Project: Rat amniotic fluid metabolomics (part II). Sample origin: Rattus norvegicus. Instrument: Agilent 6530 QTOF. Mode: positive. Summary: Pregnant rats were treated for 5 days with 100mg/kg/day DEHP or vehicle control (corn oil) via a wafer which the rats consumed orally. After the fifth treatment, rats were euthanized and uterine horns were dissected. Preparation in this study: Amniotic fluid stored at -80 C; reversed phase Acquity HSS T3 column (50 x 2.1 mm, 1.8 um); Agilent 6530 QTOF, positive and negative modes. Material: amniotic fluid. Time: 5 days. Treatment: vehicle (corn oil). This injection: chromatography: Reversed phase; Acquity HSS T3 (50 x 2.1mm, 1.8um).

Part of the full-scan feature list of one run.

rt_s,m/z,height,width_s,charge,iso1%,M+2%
1481,754.043,1.3e4,4,1,26,-
1481,386.763,7.5e4,5,2,45,-
1481,757.051,1.7e4,3,-,-,-
1481,824.539,1.6e4,6,1,53,-
1484,671.574,1.6e4,5,1,49,-
1485,695.574,2.3e4,5,1,54,15
1485,750.543,1.3e4,4,1,48,16
1486,790.571,3.6e4,4,1,49,23
1486,768.588,1.6e4,5,1,67,-
1488,844.537,1.4e4,6,1,49,20
1489,782.568,3.3e5,6,1,47,12
1489,760.586,2.2e5,5,1,46,12
1489,399.770,1.2e5,6,2,48,-
1489,779.558,2.3e4,4,2,100,-
1489,783.064,2.1e4,6,-,-,-
1489,478.329,1.6e4,6,1,31,6
1490,850.554,1.6e4,8,-,-,-
1490,840.531,1.4e4,8,1,53,50
1492,755.603,1.3e4,5,-,-,-
1494,816.587,3.7e4,5,1,51,17
1494,794.603,1.5e4,6,1,52,22
1494,436.780,1.5e4,5,2,50,-
1494,856.586,5.1e4,5,1,55,18
1494,835.596,1.3e4,10,-,-,-
1496,671.573,1.6e4,6,1,46,14
1496,695.574,2.1e4,6,1,52,14
1499,768.554,1.7e4,5,1,46,-
1500,832.583,3.1e5,6,1,51,14
1500,810.601,2.0e5,5,1,50,14
1500,424.778,9.7e4,5,2,51,-
1500,833.079,2.2e4,4,-,-,-
1500,829.571,1.9e4,4,2,109,-
1500,900.568,1.2e4,6,1,55,-
1501,506.361,1.3e4,9,1,34,8
1504,808.582,2.1e5,6,1,48,-
1504,786.600,1.0e5,5,1,49,14
1504,412.777,5.8e4,6,2,52,-
1505,876.566,1.3e4,5,1,48,-
1509,742.573,2.1e4,5,1,49,21
1510,687.498,3.1e4,5,1,47,13
1514,407.757,1.3e4,5,2,55,-
1514,776.561,1.3e4,5,1,51,-
1515,663.497,4.4e4,5,1,43,13
1517,695.574,2.9e4,31,1,55,-
1517,613.482,2.4e4,5,1,40,11
1517,671.575,2.3e4,16,1,51,16
1518,746.607,3.2e4,6,1,51,14
1519,768.589,5.7e4,5,1,46,14
1519,392.780,1.5e4,6,2,58,-
1520,781.621,1.7e4,4,1,49,18
1520,834.599,1.5e4,5,-,-,-
1520,639.497,2.3e4,5,1,42,12
1521,759.639,1.2e4,6,1,53,17
1522,830.648,1.3e4,5,1,63,-
1523,685.438,1.9e5,5,1,45,10
1523,708.513,3.9e4,5,1,49,13
1523,736.545,2.7e4,5,1,54,16
1523,663.460,2.1e4,4,1,46,11
1523,392.231,1.6e4,4,-,-,-
1527,784.583,2.9e4,5,-,-,-
1527,762.600,2.5e4,6,1,49,13
1527,785.598,1.5e4,5,1,34,-
1528,400.777,2.0e4,7,2,53,-
1529,589.481,2.0e4,5,1,41,11
1535,855.741,1.3e4,80,-,-,-
1538,788.618,3.3e4,6,1,50,17
1538,810.600,5.6e4,6,-,-,-
1538,413.786,2.6e4,6,2,53,-
1540,639.497,8.4e4,6,1,43,11
1541,811.662,3.5e4,5,1,48,13
1542,833.653,4.1e4,5,1,52,16
1542,425.811,1.6e4,4,2,31,-
1543,425.312,3.2e4,7,2,51,-
1546,689.513,2.0e4,5,1,49,16
1547,615.497,7.4e4,5,1,41,10
1554,665.513,5.1e4,6,1,47,12
1556,806.648,1.7e4,5,1,50,17
1561,641.513,6.4e4,6,1,41,11
1564,832.666,2.2e4,5,1,52,19
1566,903.742,2.6e4,69,1,65,-
1566,906.760,2.0e4,84,-,-,-
1573,905.756,3.5e4,83,-,-,-
1578,591.497,3.8e4,6,1,40,10
1581,787.669,1.8e4,7,1,53,18
1582,413.312,2.3e4,7,2,53,-
1589,835.666,7.2e4,5,1,56,15
1589,426.319,4.1e4,8,2,52,-
1589,813.684,3.6e4,8,1,53,18
1591,668.595,2.2e4,6,1,51,15
1594,617.513,9.1e4,6,1,41,9
1612,643.528,5.8e4,8,1,43,12
1614,667.528,9.3e4,7,1,45,12
1632,834.680,1.6e4,7,1,55,19
1640,644.597,1.3e4,7,1,48,13
1652,670.610,3.9e4,7,1,60,18
1666,619.529,1.4e4,7,1,46,11
1666,427.328,2.0e4,11,2,51,-
1667,815.701,1.3e4,12,1,58,20
1689,645.543,1.3e4,9,1,45,12
1695,881.750,1.6e4,95,-,-,-
1697,880.745,4.0e4,86,-,-,-
1702,879.742,6.8e4,85,-,-,-
1736,853.726,2.0e4,77,-,-,-
1754,672.627,3.7e4,9,1,45,12
